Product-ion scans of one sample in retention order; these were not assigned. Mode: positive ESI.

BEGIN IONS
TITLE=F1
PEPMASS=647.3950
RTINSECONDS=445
200.9482 4
226.9472 2
625.3716 7
625.6934 2
643.8960 4
644.0099 2
644.4043 4
645.4187 26
647.3987 100
END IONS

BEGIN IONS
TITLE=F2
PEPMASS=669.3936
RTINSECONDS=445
200.9500 14
226.9528 7
622.0269 10
625.3693 10
625.7041 8
666.3591 10
666.8697 11
667.3806 8
669.3924 100
END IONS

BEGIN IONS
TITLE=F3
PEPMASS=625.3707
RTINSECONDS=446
289.9442 1
331.9560 3
353.9569 1
373.9658 1
393.9716 4
413.9776 3
415.9714 3
455.9890 3
457.9839 1
475.9941 4
477.9906 5
540.0069 14
541.0093 3
558.0171 4
559.0206 1
622.0291 100
623.0319 27
625.3710 3
END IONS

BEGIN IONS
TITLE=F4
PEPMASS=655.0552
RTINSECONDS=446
200.9505 6
307.2593 4
322.8920 4
346.0047 3
569.3162 3
610.6933 15
611.0315 7
611.3623 7
611.6982 9
624.8847 5
655.0535 100
END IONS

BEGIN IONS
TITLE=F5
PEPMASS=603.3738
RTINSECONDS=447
133.0851 5
200.9535 5
216.9185 3
307.2613 4
581.3453 8
581.6766 6
582.3452 4
599.8602 4
600.3225 4
603.3735 100
END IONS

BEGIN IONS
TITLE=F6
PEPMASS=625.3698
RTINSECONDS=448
289.9426 1
331.9541 2
351.9618 1
393.9702 3
413.9777 2
415.9731 2
455.9848 3
475.9939 2
477.9889 4
540.0065 13
541.0066 2
558.0172 4
622.0286 100
623.0314 23
625.3680 5
END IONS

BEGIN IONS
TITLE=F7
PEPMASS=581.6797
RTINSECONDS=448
263.2310 3
302.2466 23
303.2423 5
307.2625 9
523.2716 3
569.3154 4
581.6790 100
END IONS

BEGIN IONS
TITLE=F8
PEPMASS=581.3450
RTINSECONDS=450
307.2672 5
581.3420 100
END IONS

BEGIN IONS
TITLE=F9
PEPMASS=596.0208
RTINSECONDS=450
81.0699 4
89.0617 5
200.9505 7
227.2007 8
262.9212 5
551.9941 13
552.3231 9
552.6636 6
596.0184 100
END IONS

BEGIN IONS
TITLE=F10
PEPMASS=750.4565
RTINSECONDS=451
81.0708 1
128.9543 1
133.0868 2
137.1316 1
177.1104 1
200.9534 1
216.9216 1
226.9516 1
289.2574 1
307.2633 4
308.2686 1
422.8809 1
610.3315 1
633.4318 1
684.0687 1
684.4255 1
714.9287 1
747.4916 2
748.4984 1
750.4545 100
END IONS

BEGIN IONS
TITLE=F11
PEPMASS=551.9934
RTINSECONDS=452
119.0865 6
514.8140 7
519.3294 20
519.8327 29
520.3306 10
551.9941 100
END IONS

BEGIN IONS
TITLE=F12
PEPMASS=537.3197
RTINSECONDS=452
133.0860 8
194.9397 8
200.9550 25
437.2382 8
537.3179 100
END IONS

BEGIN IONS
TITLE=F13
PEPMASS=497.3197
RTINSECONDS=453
90.9775 4
128.9526 3
158.9632 5
226.9493 2
497.3190 100
END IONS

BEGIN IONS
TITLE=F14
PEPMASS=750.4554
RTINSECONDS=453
200.9563 2
216.9245 2
226.9562 1
307.2652 3
309.2672 1
507.2759 1
684.4164 6
684.9124 5
685.4189 2
747.4280 1
750.4566 100
END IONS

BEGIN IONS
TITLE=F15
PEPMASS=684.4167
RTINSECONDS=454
133.0853 3
158.9624 1
200.9541 1
216.9251 1
226.9511 1
307.2622 5
308.2641 2
462.8938 1
507.2802 3
618.8745 2
640.3745 1
684.4148 100
END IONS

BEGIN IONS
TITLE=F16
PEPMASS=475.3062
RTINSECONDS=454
103.0743 2
200.9518 5
473.3451 3
475.3067 100
END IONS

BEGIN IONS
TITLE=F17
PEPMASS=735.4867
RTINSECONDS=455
200.9511 1
226.9498 1
307.2629 1
507.2704 1
706.4266 2
706.9244 1
709.7584 1
733.4509 1
735.4872 100
END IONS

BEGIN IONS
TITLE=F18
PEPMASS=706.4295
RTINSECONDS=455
90.9807 3
133.0856 2
158.9646 4
200.9526 4
226.9501 7
307.2695 2
309.2770 2
436.8738 2
507.2762 3
508.2660 3
640.3989 4
640.8813 5
644.0038 2
665.7247 2
703.4528 4
706.4307 100
END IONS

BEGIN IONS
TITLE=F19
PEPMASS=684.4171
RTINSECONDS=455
89.0592 3
128.9531 2
133.0877 4
158.9644 2
216.9218 4
226.9517 3
227.2033 2
255.2308 26
256.2350 5
307.2665 4
618.8770 2
648.8873 2
661.3854 2
665.7323 3
684.4160 100
END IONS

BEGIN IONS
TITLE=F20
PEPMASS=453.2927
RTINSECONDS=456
453.2928 100
END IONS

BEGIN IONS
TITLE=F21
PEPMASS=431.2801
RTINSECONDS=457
90.9761 9
158.9655 8
226.9522 5
311.2922 3
431.2790 100
END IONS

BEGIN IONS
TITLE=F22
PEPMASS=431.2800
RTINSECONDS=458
90.9773 30
158.9643 18
311.2945 12
431.2794 100
END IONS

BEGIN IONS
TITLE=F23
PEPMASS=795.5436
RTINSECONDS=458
794.4886 2
794.9785 1
795.5438 100
END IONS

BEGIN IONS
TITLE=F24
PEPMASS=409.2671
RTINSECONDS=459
133.0634 33
409.2674 100
END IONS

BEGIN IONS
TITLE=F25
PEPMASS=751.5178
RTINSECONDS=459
226.9511 1
751.5179 100
END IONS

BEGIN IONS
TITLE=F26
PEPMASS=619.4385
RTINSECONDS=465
289.9433 1
331.9538 1
351.9615 1
353.9549 1
373.9657 1
393.9714 2
413.9795 1
415.9745 1
455.9868 2
475.9944 2
477.9897 4
540.0062 11
541.0080 1
558.0162 4
619.4393 100
END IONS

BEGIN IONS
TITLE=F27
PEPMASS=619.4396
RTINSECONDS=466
287.9470 1
289.9429 1
290.9288 1
329.9601 1
331.9545 2
333.9477 1
351.9600 1
352.9438 1
353.9572 1
373.9646 1
391.9763 1
393.9713 2
395.9642 1
411.9828 1
413.9760 2
415.9715 2
455.9891 3
457.9808 1
475.9938 3
477.9886 5
478.9835 1
540.0075 14
541.0071 1
558.0172 5
619.4399 100
END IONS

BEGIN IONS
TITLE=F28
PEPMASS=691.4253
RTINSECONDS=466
158.9659 2
200.9510 2
216.9235 2
226.9487 2
307.2614 4
308.2656 2
352.8942 1
620.4413 2
691.4228 100
END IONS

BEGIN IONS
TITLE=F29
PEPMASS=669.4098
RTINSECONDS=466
200.9518 3
216.9250 1
226.9491 1
262.9253 1
307.2617 1
479.3292 1
626.0361 1
627.0460 1
667.4414 2
669.4097 100
END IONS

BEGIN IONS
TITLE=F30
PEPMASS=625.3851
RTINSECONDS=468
289.9423 1
331.9523 2
351.9584 1
393.9727 3
413.9803 2
415.9696 2
455.9868 2
475.9941 3
477.9900 5
540.0056 13
541.0093 2
558.0179 5
622.0297 100
623.0320 26
625.3847 67
END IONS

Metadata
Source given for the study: Marine Sediment
Acquired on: impact
Method: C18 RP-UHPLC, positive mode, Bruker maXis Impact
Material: marine reef sediment
Extract: 50% methanol
Data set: SEED Sediment Samples Dec 2018
MassIVE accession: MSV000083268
